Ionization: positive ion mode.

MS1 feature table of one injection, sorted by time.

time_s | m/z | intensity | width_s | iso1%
856 | 125.970 | 1.5e1 | 5 | -
856 | 633.435 | 9.1e0 | 4 | -
856 | 619.439 | 8.1e0 | 7 | -
856 | 245.882 | 2.4e1 | 5 | -
856 | 128.950 | 1.3e1 | 4 | -
856 | 389.826 | 6.1e0 | 4 | -
857 | 146.982 | 9.1e0 | 4 | -
857 | 124.962 | 6.1e0 | 6 | -
857 | 504.476 | 5.1e0 | 7 | -
857 | 541.195 | 3.1e1 | 7 | -
857 | 484.485 | 4.1e0 | 5 | -
858 | 449.277 | 8.4e0 | 5 | -
858 | 633.425 | 8.1e0 | 5 | -
858 | 592.598 | 8.1e0 | 6 | -
859 | 142.994 | 2.5e1 | 5 | -
859 | 391.827 | 5.1e0 | 4 | -
859 | 464.410 | 5.1e0 | 3 | -
860 | 145.956 | 2.7e1 | 3 | -
860 | 270.604 | 1.2e1 | 5 | -
861 | 286.908 | 2.1e1 | 4 | -
861 | 113.968 | 1.9e1 | 10 | -
861 | 282.917 | 9.1e0 | 3 | -
861 | 582.608 | 6.1e0 | 6 | -
862 | 195.994 | 1.0e1 | 6 | -
862 | 115.968 | 2.7e1 | 13 | -
862 | 100.015 | 1.7e1 | 14 | -
862 | 484.297 | 7.1e0 | 3 | -
862 | 160.987 | 6.3e0 | 5 | -
863 | 145.959 | 3.1e1 | 4 | -
863 | 448.259 | 3.7e1 | 5 | -
863 | 100.957 | 1.0e1 | 4 | -
863 | 182.196 | 7.1e0 | 5 | -
864 | 505.257 | 3.3e1 | 7 | -
864 | 158.965 | 2.3e1 | 6 | -
864 | 314.290 | 1.2e1 | 9 | -
864 | 207.014 | 5.1e0 | 5 | -
864 | 144.988 | 1.6e1 | 8 | -
865 | 101.507 | 1.3e1 | 3 | -
865 | 520.501 | 7.1e0 | 7 | -
865 | 578.546 | 6.1e0 | 4 | -
865 | 540.199 | 1.7e1 | 6 | -
866 | 687.131 | 5.1e0 | 5 | -
866 | 114.018 | 1.0e1 | 5 | -
866 | 538.206 | 8.1e0 | 7 | -
866 | 688.135 | 4.1e0 | 4 | -
867 | 165.993 | 1.9e1 | 4 | -
867 | 117.959 | 1.0e1 | 3 | -
867 | 408.388 | 5.1e0 | 4 | -
867 | 702.553 | 6.2e0 | 5 | -
867 | 580.237 | 4.1e0 | 3 | -
868 | 101.072 | 2.2e1 | 17 | -
868 | 109.519 | 9.1e0 | 4 | -
868 | 108.020 | 3.0e0 | 5 | -
868 | 142.992 | 2.3e1 | 7 | -
868 | 137.973 | 1.3e1 | 7 | -
868 | 183.969 | 1.2e1 | 4 | -
868 | 443.339 | 9.1e0 | 6 | -
869 | 125.969 | 9.1e0 | 5 | -
869 | 685.133 | 8.1e0 | 3 | -
869 | 101.010 | 1.7e1 | 4 | -
869 | 286.902 | 1.7e1 | 5 | -
870 | 537.188 | 1.6e1 | 5 | -
870 | 536.188 | 8.1e0 | 7 | -
871 | 113.967 | 2.7e1 | 7 | -
871 | 271.102 | 2.0e1 | 12 | -
871 | 101.014 | 9.1e0 | 6 | -
871 | 113.516 | 6.1e0 | 5 | -
871 | 153.960 | 5.6e0 | 5 | -
871 | 124.966 | 7.1e0 | 4 | -
871 | 492.464 | 7.1e0 | 4 | -
871 | 339.350 | 3.0e0 | 4 | -
872 | 158.965 | 2.0e1 | 8 | -
872 | 144.988 | 1.6e1 | 10 | -
872 | 685.148 | 6.1e0 | 4 | -
872 | 541.199 | 2.7e1 | 8 | -
872 | 102.131 | 1.6e1 | 4 | -
872 | 274.873 | 1.4e1 | 4 | -
872 | 183.964 | 1.3e1 | 7 | -
872 | 125.968 | 8.1e0 | 5 | -
872 | 422.381 | 6.1e0 | 8 | -
873 | 245.885 | 2.8e1 | 10 | -
873 | 367.203 | 1.1e1 | 3 | -
873 | 103.958 | 7.1e0 | 4 | -
874 | 593.598 | 8.1e0 | 4 | -
874 | 466.267 | 3.2e1 | 6 | 50
874 | 548.512 | 8.8e0 | 4 | -
875 | 241.891 | 3.3e1 | 3 | -
875 | 100.013 | 2.1e1 | 11 | -
875 | 114.014 | 1.3e1 | 6 | -
875 | 147.944 | 7.1e0 | 5 | -
875 | 112.091 | 6.1e0 | 4 | -
875 | 470.462 | 5.1e0 | 4 | -
876 | 284.920 | 3.6e1 | 6 | -
876 | 115.963 | 2.5e1 | 9 | -
876 | 540.207 | 1.7e1 | 5 | -
876 | 131.528 | 4.1e0 | 5 | -
876 | 102.129 | 1.1e1 | 5 | -
876 | 117.956 | 8.1e0 | 5 | -
877 | 165.987 | 2.2e1 | 3 | -
877 | 271.097 | 2.1e1 | 5 | -
877 | 540.196 | 1.4e1 | 6 | -
877 | 100.957 | 8.3e0 | 5 | -
877 | 101.968 | 4.1e0 | 3 | -
877 | 110.519 | 4.0e0 | 4 | -
877 | 491.744 | 3.0e0 | 4 | -
878 | 470.478 | 7.1e0 | 5 | -
878 | 300.986 | 6.8e0 | 5 | -
878 | 271.612 | 5.1e0 | 5 | -
878 | 638.312 | 3.6e1 | 3 | -
878 | 291.120 | 5.1e0 | 7 | -
878 | 110.913 | 3.0e0 | 4 | -
879 | 241.893 | 3.2e1 | 3 | -
879 | 137.968 | 1.6e1 | 7 | -
879 | 496.497 | 1.1e1 | 3 | -
879 | 579.185 | 8.1e0 | 6 | -
879 | 780.282 | 8.1e0 | 5 | -
879 | 636.668 | 5.1e0 | 7 | -
880 | 313.907 | 1.8e1 | 5 | -
880 | 102.133 | 1.1e1 | 3 | -
880 | 497.500 | 9.1e0 | 5 | -
880 | 161.975 | 8.1e0 | 13 | -
880 | 927.228 | 7.1e0 | 4 | -
880 | 146.985 | 7.1e0 | 5 | -
880 | 478.448 | 6.1e0 | 7 | -
881 | 541.202 | 3.5e1 | 10 | -
881 | 654.337 | 1.5e1 | 5 | -
881 | 142.991 | 2.7e1 | 5 | -
881 | 156.997 | 1.1e1 | 4 | -
881 | 146.978 | 9.0e0 | 5 | -
882 | 270.093 | 3.0e1 | 3 | -
882 | 672.626 | 6.1e0 | 3 | -
882 | 624.648 | 6.1e0 | 6 | -
883 | 158.963 | 1.5e1 | 3 | -
883 | 518.463 | 8.1e0 | 3 | -
883 | 149.022 | 4.1e0 | 4 | -
883 | 476.438 | 4.1e0 | 4 | -
883 | 536.531 | 1.2e1 | 3 | -
883 | 178.993 | 1.0e1 | 6 | -
883 | 314.277 | 8.1e0 | 4 | -
883 | 153.973 | 7.1e0 | 3 | -
884 | 144.988 | 1.5e1 | 3 | -
884 | 512.528 | 1.1e1 | 4 | -
884 | 126.966 | 3.0e0 | 3 | -
884 | 165.993 | 2.0e1 | 4 | -
884 | 479.461 | 8.1e0 | 5 | -
885 | 113.964 | 1.6e1 | 2 | -
885 | 338.349 | 1.3e1 | 14 | -
885 | 540.569 | 1.1e1 | 4 | -
885 | 498.500 | 9.1e0 | 5 | -
886 | 158.968 | 2.0e1 | 8 | -
886 | 508.478 | 1.4e1 | 5 | -
886 | 311.267 | 3.5e1 | 4 | -
886 | 114.018 | 1.5e1 | 8 | -
886 | 618.578 | 7.4e0 | 4 | -
886 | 588.543 | 7.1e0 | 6 | -
886 | 163.994 | 5.1e0 | 4 | -
887 | 507.264 | 1.4e1 | 6 | -
887 | 291.120 | 6.1e0 | 7 | -
887 | 659.635 | 4.1e0 | 6 | -
887 | 137.965 | 1.4e1 | 4 | -
887 | 562.534 | 9.1e0 | 4 | -
887 | 354.928 | 7.1e0 | 4 | -
887 | 293.901 | 6.1e0 | 4 | -
887 | 147.973 | 5.2e0 | 5 | -
887 | 628.596 | 4.1e0 | 5 | -
888 | 154.976 | 2.4e1 | 2 | -
888 | 156.994 | 1.7e1 | 6 | -
888 | 483.279 | 1.1e1 | 4 | -
888 | 466.267 | 2.8e1 | 6 | -
888 | 144.984 | 2.0e1 | 4 | -
889 | 113.969 | 1.8e1 | 4 | -
889 | 146.982 | 1.2e1 | 5 | -
889 | 552.565 | 1.1e1 | 4 | -
889 | 433.227 | 1.0e1 | 4 | -
889 | 167.991 | 8.1e0 | 5 | -
889 | 541.214 | 2.9e1 | 4 | -
889 | 302.983 | 1.3e1 | 4 | -
890 | 548.522 | 1.1e1 | 4 | -
890 | 592.570 | 1.0e1 | 5 | -
890 | 103.961 | 8.1e0 | 4 | -
890 | 594.611 | 1.1e1 | 3 | -
890 | 391.818 | 7.1e0 | 3 | -
890 | 630.608 | 6.1e0 | 3 | -
891 | 282.286 | 2.6e1 | 8 | -
891 | 506.466 | 1.8e1 | 4 | -
891 | 101.508 | 1.7e1 | 6 | -
891 | 109.521 | 7.1e0 | 9 | -
892 | 142.994 | 3.0e1 | 6 | -
892 | 796.559 | 5.1e0 | 5 | -
892 | 141.955 | 2.5e1 | 5 | -
892 | 149.029 | 1.1e1 | 8 | -
892 | 185.991 | 9.1e0 | 3 | -
892 | 454.434 | 5.1e0 | 5 | -
893 | 539.202 | 2.9e1 | 5 | -
893 | 538.177 | 4.2e0 | 6 | -
894 | 113.514 | 8.1e0 | 6 | -
894 | 540.197 | 8.1e0 | 5 | -
894 | 487.354 | 5.1e0 | 5 | -
895 | 518.479 | 2.1e1 | 4 | -
895 | 532.486 | 1.1e1 | 9 | -
